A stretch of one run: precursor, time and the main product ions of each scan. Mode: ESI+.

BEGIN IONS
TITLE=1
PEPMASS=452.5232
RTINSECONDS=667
178.981 8
200.195 11
228.272 7
261.794 8
274.227 7
319.164 7
322.283 8
338.361 8
342.293 7
391.329 7
403.286 6
449.379 7
452.518 100
END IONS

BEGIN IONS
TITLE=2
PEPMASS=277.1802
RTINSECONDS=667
144.007 6
149.027 4
202.171 4
207.097 5
208.943 5
212.015 4
214.013 4
223.998 4
236.053 12
238.057 5
254.061 23
256.061 14
257.059 4
264.057 4
274.115 6
275.012 4
275.123 8
277.177 100
END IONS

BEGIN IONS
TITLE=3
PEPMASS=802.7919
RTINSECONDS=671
158.968 12
213.116 8
226.953 66
255.122 9
276.896 8
299.138 8
309.199 11
311.951 9
362.927 49
369.257 7
373.242 7
387.279 8
403.244 9
430.915 100
460.354 8
462.881 8
493.394 8
494.129 8
498.902 63
501.990 9
522.590 8
530.836 8
566.889 35
567.895 13
589.172 8
631.321 8
634.866 21
661.023 8
698.290 8
702.858 14
752.088 8
754.945 8
799.460 11
799.589 9
800.533 11
800.682 19
END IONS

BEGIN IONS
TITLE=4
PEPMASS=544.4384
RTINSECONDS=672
113.129 7
180.061 7
183.105 7
207.137 38
208.144 7
226.954 6
243.940 7
260.026 7
260.135 6
263.123 6
270.994 7
306.897 6
307.915 6
340.972 6
341.123 6
349.671 6
352.905 6
354.830 6
360.286 100
360.369 6
361.292 13
370.839 6
410.879 6
417.323 6
430.911 6
441.456 7
444.348 15
495.670 9
511.805 8
541.325 7
541.493 7
541.580 7
542.331 9
542.559 9
542.863 7
544.435 19
END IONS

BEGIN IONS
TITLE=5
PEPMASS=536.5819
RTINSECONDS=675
172.119 5
208.097 4
226.950 6
232.130 3
234.231 4
270.315 3
271.322 4
284.294 9
295.935 4
303.831 4
336.802 3
340.351 4
352.806 6
363.269 5
368.909 4
399.190 3
400.822 3
420.891 4
447.783 3
453.787 6
456.302 4
471.795 5
489.809 6
494.541 3
505.810 3
508.558 4
521.362 5
533.333 4
533.375 7
533.413 11
533.576 4
533.835 10
534.327 6
534.387 8
534.585 14
536.577 100
END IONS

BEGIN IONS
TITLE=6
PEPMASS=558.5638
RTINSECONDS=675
158.962 62
201.981 71
207.142 56
216.923 71
226.953 100
232.209 53
256.297 91
257.819 71
284.908 56
312.318 41
331.182 79
340.365 77
362.952 64
370.256 64
397.285 59
420.800 73
420.883 42
430.920 53
445.432 53
457.382 53
459.265 53
488.868 56
555.602 42
END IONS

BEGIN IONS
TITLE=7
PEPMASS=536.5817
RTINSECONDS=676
135.057 7
184.894 7
186.996 3
226.948 4
228.822 4
256.252 4
259.894 4
270.316 3
283.275 3
284.294 12
285.296 6
286.298 7
289.787 4
290.829 4
308.806 3
319.804 4
337.742 4
353.388 4
353.796 4
382.418 5
390.313 5
390.345 3
406.445 6
420.798 4
454.790 4
463.374 4
487.506 6
518.304 4
520.579 8
525.292 4
533.378 4
533.562 4
534.375 7
534.407 5
534.587 4
536.575 100
END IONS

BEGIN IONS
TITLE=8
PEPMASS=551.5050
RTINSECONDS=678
123.039 2
154.057 2
179.149 2
208.121 2
227.955 2
237.128 2
263.249 2
296.336 2
306.892 2
314.272 2
330.853 2
341.226 2
346.141 2
363.280 2
430.916 2
441.212 2
442.238 2
452.713 2
464.525 2
478.398 2
480.893 2
497.280 4
498.286 4
503.531 2
508.525 2
517.354 2
522.841 2
527.165 3
528.989 2
540.861 2
543.879 2
549.235 2
549.350 9
549.418 8
549.846 4
551.501 100
END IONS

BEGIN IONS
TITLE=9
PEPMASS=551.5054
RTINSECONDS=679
441.218 5
442.213 2
497.280 100
498.283 28
499.287 5
548.579 2
549.351 3
549.407 5
549.447 3
551.501 89
END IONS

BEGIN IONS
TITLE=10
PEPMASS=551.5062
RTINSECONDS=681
441.207 2
497.281 65
498.282 17
499.281 2
549.418 3
549.488 2
551.501 100
END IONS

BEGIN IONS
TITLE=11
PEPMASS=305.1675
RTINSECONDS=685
80.938 30
90.984 40
135.055 28
146.114 29
158.965 25
165.093 35
169.096 28
170.998 26
194.885 30
204.162 25
205.133 29
221.778 26
235.139 50
237.149 30
238.908 32
244.170 28
245.116 32
245.871 26
247.130 30
248.154 27
282.053 25
285.224 32
302.144 32
303.150 100
END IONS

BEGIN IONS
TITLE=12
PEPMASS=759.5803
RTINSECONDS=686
158.966 17
204.071 8
217.131 8
226.952 22
235.132 8
249.199 8
265.176 8
306.153 9
309.813 8
336.177 7
345.370 8
349.246 7
367.217 13
393.291 7
405.293 7
465.342 8
480.533 8
488.877 9
494.562 7
498.953 9
522.591 24
523.591 11
535.326 14
536.331 15
537.421 8
573.415 13
575.411 9
625.856 8
643.516 8
647.443 37
648.443 10
713.530 10
722.104 8
757.536 12
757.862 11
759.571 100
END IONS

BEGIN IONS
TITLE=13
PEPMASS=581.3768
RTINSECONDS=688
150.066 5
187.987 6
226.948 15
228.950 8
235.163 5
239.132 6
242.967 5
250.155 6
254.284 7
275.235 5
282.313 6
283.118 5
284.297 6
294.945 5
311.915 8
319.255 6
323.143 5
334.245 5
340.354 26
368.285 6
379.916 6
430.908 8
430.937 6
447.903 19
481.336 6
494.563 9
508.529 7
514.896 5
537.583 12
544.391 5
557.716 5
578.614 17
579.407 8
579.453 13
579.595 7
581.372 100
END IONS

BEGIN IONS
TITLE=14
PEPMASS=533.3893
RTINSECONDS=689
149.131 14
160.965 14
226.951 100
230.926 19
270.314 25
283.318 14
284.295 45
293.143 17
301.172 15
308.214 21
312.291 14
328.918 15
362.921 11
379.841 15
398.986 14
430.915 25
469.325 14
473.365 14
489.840 16
491.022 16
491.075 14
496.825 14
514.494 18
516.188 18
517.505 14
518.549 13
530.380 13
530.528 25
531.375 9
531.430 38
531.494 13
531.534 14
531.817 13
END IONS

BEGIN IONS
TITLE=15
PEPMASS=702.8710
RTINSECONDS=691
140.947 9
158.964 40
158.995 9
213.106 9
226.953 65
233.160 11
233.918 8
270.971 8
277.181 9
285.131 8
294.932 8
295.943 8
305.238 10
320.876 10
362.186 10
362.930 29
363.925 9
403.240 14
405.262 9
430.917 100
431.927 9
445.362 9
478.252 10
494.568 8
498.904 12
538.369 8
546.132 9
566.882 29
585.459 8
599.415 10
633.455 8
634.885 11
696.531 8
698.965 9
700.513 10
700.674 13
END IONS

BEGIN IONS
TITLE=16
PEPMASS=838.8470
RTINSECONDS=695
157.985 9
158.963 17
174.110 8
226.953 100
227.948 11
228.961 8
238.952 8
265.174 9
272.201 9
294.946 18
308.992 9
362.927 30
366.235 8
381.198 8
395.292 8
403.250 14
424.858 8
430.916 51
432.914 10
478.718 8
491.382 8
498.899 27
522.127 9
522.579 8
523.611 8
560.345 8
564.281 8
566.887 66
567.898 15
634.878 28
661.490 8
702.867 61
703.875 9
770.849 22
836.607 11
838.843 12
END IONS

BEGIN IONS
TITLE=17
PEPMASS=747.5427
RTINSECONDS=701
143.171 7
183.101 9
200.955 7
223.092 8
226.953 17
240.985 10
242.285 8
251.090 9
258.288 7
263.137 8
313.198 7
367.124 7
377.311 8
403.241 26
422.901 10
430.912 7
468.941 9
485.348 8
489.324 7
494.564 17
495.562 7
498.880 7
505.311 8
522.606 12
522.847 8
533.440 8
703.546 7
709.370 24
710.384 12
743.263 8
743.563 12
744.006 9
744.565 11
745.558 21
745.835 10
747.535 100
END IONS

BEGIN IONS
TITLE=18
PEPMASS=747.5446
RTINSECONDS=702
182.892 9
196.095 11
223.125 8
226.949 37
228.090 9
345.247 9
355.147 8
377.277 8
396.274 11
403.242 32
404.250 15
421.274 10
430.911 24
441.249 10
446.886 9
447.900 18
458.152 9
465.101 9
491.163 9
494.562 20
495.556 12
523.608 11
537.351 9
561.247 9
603.503 9
626.582 9
709.372 44
710.377 14
711.363 11
744.516 12
744.576 10
744.828 22
745.562 30
745.769 12
745.826 21
747.536 100
END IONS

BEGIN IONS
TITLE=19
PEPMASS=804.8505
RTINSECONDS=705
146.120 15
158.963 37
226.952 100
227.957 10
294.934 17
294.968 9
321.982 11
362.926 46
388.208 9
393.259 9
403.246 14
404.250 11
415.202 9
421.308 9
430.915 74
431.913 9
438.499 10
461.292 12
461.332 10
494.559 12
498.901 44
522.594 16
523.602 12
566.889 35
629.472 9
634.880 43
636.861 11
667.839 11
735.486 10
737.482 10
770.842 19
774.771 9
802.431 9
802.612 25
802.688 10
802.798 10
END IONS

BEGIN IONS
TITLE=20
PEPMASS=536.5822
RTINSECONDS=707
128.955 7
150.978 7
186.186 7
254.283 6
267.106 7
268.304 7
270.316 15
280.293 7
284.299 7
284.334 8
298.321 8
334.852 7
347.287 7
358.827 7
362.930 8
364.672 10
453.799 8
471.800 6
492.546 10
493.554 6
518.567 7
520.587 5
533.375 10
533.398 5
533.407 13
533.547 8
533.813 7
534.346 8
534.402 15
534.569 14
534.601 8
536.578 100
END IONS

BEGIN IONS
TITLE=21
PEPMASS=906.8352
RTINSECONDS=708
152.044 6
158.968 17
160.972 8
205.117 7
207.100 8
215.952 8
226.952 100
227.955 6
258.914 6
310.144 7
318.120 7
346.167 7
362.928 30
365.185 7
403.242 16
406.274 8
430.910 16
431.928 8
432.909 10
454.859 7
492.287 6
498.909 10
522.607 21
566.891 12
573.425 8
597.303 7
634.877 13
639.325 6
702.870 13
702.929 7
704.883 7
770.855 20
839.253 7
880.613 7
903.582 8
903.721 7
END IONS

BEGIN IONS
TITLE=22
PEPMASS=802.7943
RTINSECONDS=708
137.106 8
158.965 31
166.126 8
205.094 7
226.952 100
243.080 8
253.153 9
264.928 9
287.816 8
291.169 7
294.937 10
315.230 8
362.924 39
371.269 9
375.211 8
384.950 7
393.206 7
403.249 11
420.905 8
427.415 9
430.915 23
431.921 13
432.911 8
474.149 8
498.906 9
498.951 10
522.519 7
531.186 10
535.074 8
540.913 9
566.896 12
580.381 9
634.872 18
733.478 15
733.550 9
800.740 7
END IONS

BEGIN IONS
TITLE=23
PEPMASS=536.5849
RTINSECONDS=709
141.164 30
188.818 28
200.953 36
226.780 28
226.950 92
240.267 29
264.924 30
268.295 26
270.316 32
282.325 40
284.298 100
284.332 65
285.299 51
293.220 28
354.357 34
404.313 31
468.431 36
471.798 25
473.788 30
477.095 35
478.526 48
492.553 29
493.577 38
497.395 42
527.662 34
533.361 18
533.454 28
533.552 20
534.464 44
534.562 37
END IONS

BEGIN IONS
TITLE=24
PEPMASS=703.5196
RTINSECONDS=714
158.964 47
181.047 8
207.128 7
226.952 60
233.166 7
251.129 8
253.063 7
294.939 13
306.094 7
306.236 7
308.347 8
324.243 7
335.295 7
336.221 7
339.206 7
345.229 7
362.924 15
430.911 84
431.914 8
432.385 7
432.910 9
461.242 10
477.298 7
479.251 10
494.567 10
498.896 16
522.403 7
566.885 11
591.382 51
592.387 24
647.463 9
699.552 8
700.774 8
701.425 8
701.553 16
703.513 100
END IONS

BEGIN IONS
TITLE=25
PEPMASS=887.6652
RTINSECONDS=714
211.036 10
226.949 39
242.924 8
282.970 10
294.939 11
362.930 11
367.290 9
370.279 9
373.245 11
388.853 10
400.280 9
409.205 9
417.045 10
423.177 9
431.914 9
442.053 9
467.298 10
494.575 13
494.668 11
497.248 9
507.315 10
522.617 9
580.402 8
583.892 9
609.260 10
620.451 8
628.303 11
645.507 9
699.415 9
749.529 10
775.535 12
776.534 31
777.555 13
884.619 29
885.615 20
887.654 100
END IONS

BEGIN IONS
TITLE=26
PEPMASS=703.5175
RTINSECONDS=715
138.034 4
158.965 24
190.830 3
219.769 3
226.952 44
264.126 4
273.179 5
294.932 6
315.189 3
345.306 4
346.213 4
350.276 4
362.922 12
404.908 4
430.914 32
431.908 9
443.178 3
477.349 5
479.266 9
490.400 3
494.268 3
496.333 4
498.900 11
500.327 3
555.392 4
566.890 6
567.896 4
591.387 17
592.385 11
593.385 4
634.871 5
641.538 4
699.751 4
701.524 5
701.599 4
703.511 100
END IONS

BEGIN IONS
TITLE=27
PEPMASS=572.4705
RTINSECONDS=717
207.136 31
208.140 6
226.951 3
360.321 4
388.318 100
388.367 2
389.319 27
390.324 3
472.373 12
473.377 4
570.826 2
572.464 37
END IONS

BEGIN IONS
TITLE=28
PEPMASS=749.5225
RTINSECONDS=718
127.074 7
132.083 6
142.938 5
146.118 6
158.961 10
191.896 6
205.102 7
226.953 27
239.133 6
251.094 6
251.123 7
270.973 5
274.965 6
292.963 8
297.114 6
352.142 6
370.903 5
403.243 16
404.248 8
411.136 6
447.930 5
466.545 6
467.556 7
507.365 6
522.590 9
524.990 9
573.217 6
695.344 11
709.381 100
710.382 56
711.377 44
712.386 12
746.844 13
747.503 14
747.567 8
747.843 12
END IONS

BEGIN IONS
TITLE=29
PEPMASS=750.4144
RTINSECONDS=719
89.102 3
130.162 4
158.963 4
225.101 4
226.949 19
234.084 3
251.092 14
252.101 4
270.106 4
316.994 4
326.879 5
362.931 5
383.208 4
403.245 5
430.914 7
447.906 9
466.534 4
494.569 6
521.266 4
522.590 4
566.872 3
693.350 8
694.337 4
694.655 4
705.022 4
709.381 100
710.382 59
711.380 50
712.382 15
713.383 6
746.850 8
747.501 31
747.582 8
747.846 18
748.508 13
748.847 6
END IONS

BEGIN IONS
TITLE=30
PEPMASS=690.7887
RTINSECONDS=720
123.041 25
149.034 25
167.068 28
209.076 36
209.114 31
209.146 27
223.090 29
226.952 100
263.125 42
267.088 27
352.898 45
362.926 72
377.232 27
379.284 34
383.171 25
397.289 27
403.238 27
420.884 56
420.929 28
430.924 34
446.337 27
451.338 28
451.376 25
466.527 26
479.362 28
488.783 31
522.594 36
533.389 31
557.764 33
566.894 29
577.394 26
687.450 48
687.518 82
688.447 38
688.538 38
688.631 29
END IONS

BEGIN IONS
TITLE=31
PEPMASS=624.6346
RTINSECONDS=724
158.964 7
177.087 6
209.111 8
216.921 12
226.951 21
311.290 10
340.357 9
341.358 6
352.896 9
358.361 7
362.928 9
365.269 7
367.287 10
403.240 6
407.320 7
420.892 11
422.880 7
425.132 8
430.915 6
486.993 7
489.777 6
490.867 6
520.572 7
522.589 12
524.580 7
584.496 6
620.895 6
621.382 8
621.446 13
621.501 10
621.676 6
622.392 6
622.500 6
622.620 9
622.681 29
624.630 100
END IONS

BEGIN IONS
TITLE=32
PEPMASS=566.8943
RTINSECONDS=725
156.986 8
158.963 34
226.952 95
230.880 9
268.300 8
278.255 9
281.241 8
292.956 14
294.940 16
295.202 8
295.938 8
309.225 8
340.355 7
362.927 100
363.018 8
363.924 6
364.940 11
397.284 7
418.343 8
430.909 40
431.920 9
466.529 9
481.551 8
498.371 9
498.902 11
508.571 8
510.624 8
525.214 8
533.649 8
563.324 9
564.359 9
564.602 8
564.642 11
565.277 9
565.329 13
566.893 7
END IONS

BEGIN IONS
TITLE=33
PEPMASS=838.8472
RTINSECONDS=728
90.975 7
147.120 7
158.961 14
160.973 9
183.139 7
193.113 9
226.919 9
226.951 100
227.953 7
236.095 7
243.920 8
308.979 9
339.146 10
361.120 8
362.926 24
395.016 8
425.180 7
430.914 23
463.209 9
466.286 8
493.282 7
498.893 18
522.595 9
525.481 8
527.335 7
535.354 7
538.260 9
551.505 9
566.885 20
567.886 10
568.868 14
634.878 19
660.836 7
702.856 26
770.848 11
834.570 8
END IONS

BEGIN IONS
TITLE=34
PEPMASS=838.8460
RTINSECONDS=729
120.079 9
132.033 8
158.966 33
172.117 10
200.950 8
209.120 9
226.953 100
227.958 9
230.110 8
241.159 8
269.093 8
279.093 8
294.937 9
295.131 11
299.083 8
310.138 9
362.925 10
364.933 10
430.913 26
498.896 13
522.649 9
523.364 8
530.849 10
566.888 36
567.890 9
568.875 9
568.913 9
585.429 9
634.882 14
702.870 29
703.872 10
705.530 8
731.516 10
737.320 9
834.605 9
838.848 8
END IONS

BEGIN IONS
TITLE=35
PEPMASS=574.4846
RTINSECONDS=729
158.965 6
226.952 12
235.118 6
251.129 7
253.101 6
289.039 6
305.892 6
388.318 100
389.319 27
390.328 18
430.910 6
437.237 7
472.381 11
473.382 5
476.390 6
515.901 9
571.397 10
571.865 8
572.444 6
572.493 4
572.535 10
572.571 5
574.477 36
END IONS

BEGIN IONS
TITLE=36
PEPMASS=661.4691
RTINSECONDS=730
140.144 9
151.073 10
158.967 10
179.071 9
207.061 11
207.108 11
225.071 8
226.951 21
252.881 14
263.132 9
265.861 9
282.311 8
299.913 9
318.779 10
320.855 8
344.199 8
351.318 9
362.917 11
371.882 8
377.202 17
389.264 8
390.195 10
398.841 9
409.186 11
419.219 13
420.904 9
437.216 13
441.298 9
449.328 8
458.831 12
473.861 9
475.965 8
510.572 8
549.342 24
658.840 10
661.464 100
END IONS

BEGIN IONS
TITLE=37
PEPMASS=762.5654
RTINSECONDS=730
81.044 13
100.080 15
158.965 14
164.130 21
200.953 12
201.089 12
226.953 25
276.152 15
295.183 12
301.207 15
327.199 12
332.154 15
340.266 12
352.897 17
373.172 16
395.251 12
403.233 12
417.249 22
426.229 15
430.915 15
460.371 15
479.344 13
488.785 12
488.867 18
495.581 15
522.595 41
523.606 26
581.271 12
624.839 16
628.863 14
667.481 14
759.573 15
760.056 13
760.243 17
760.440 12
762.557 100
END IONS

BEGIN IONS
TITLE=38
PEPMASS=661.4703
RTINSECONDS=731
158.958 6
164.123 8
172.115 6
179.082 7
184.887 6
207.060 7
216.923 13
225.072 10
226.952 11
279.154 6
294.940 9
320.864 6
347.832 7
363.206 6
376.236 8
378.204 7
381.299 6
388.860 12
398.297 7
400.103 8
406.726 10
430.912 12
447.903 7
477.374 11
489.316 7
495.273 8
521.450 8
525.822 7
534.373 7
549.338 24
550.343 12
591.470 7
608.405 6
658.346 7
659.474 6
661.470 100
END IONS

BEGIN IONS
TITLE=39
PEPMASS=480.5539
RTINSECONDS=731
139.044 7
162.952 5
226.256 6
228.233 5
242.281 6
256.259 4
256.310 6
257.308 5
267.206 6
271.318 5
275.049 6
277.245 5
284.306 7
316.159 6
330.789 6
343.133 6
347.334 7
436.985 5
469.850 5
478.503 9
480.552 100
END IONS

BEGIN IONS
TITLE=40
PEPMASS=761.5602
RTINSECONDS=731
158.965 8
183.979 8
200.945 8
206.113 8
212.105 11
226.951 41
238.122 10
243.251 8
274.144 8
276.151 8
284.832 8
373.296 9
403.240 17
423.215 8
453.531 9
459.297 9
470.329 9
479.368 9
498.897 9
504.532 8
506.358 11
522.599 15
536.408 10
545.203 8
556.858 16
560.345 11
574.416 8
581.364 8
582.256 8
587.512 8
647.432 18
664.444 14
757.481 8
758.592 8
759.566 51
761.557 100
END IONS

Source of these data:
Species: Cyanobacteria
Instrument: maXis
Preparation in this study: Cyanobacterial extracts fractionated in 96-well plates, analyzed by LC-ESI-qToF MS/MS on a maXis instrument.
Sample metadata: method: LC-ESI-qToF MS/MS, maXis
Dataset: Cyanobacteria
Accession: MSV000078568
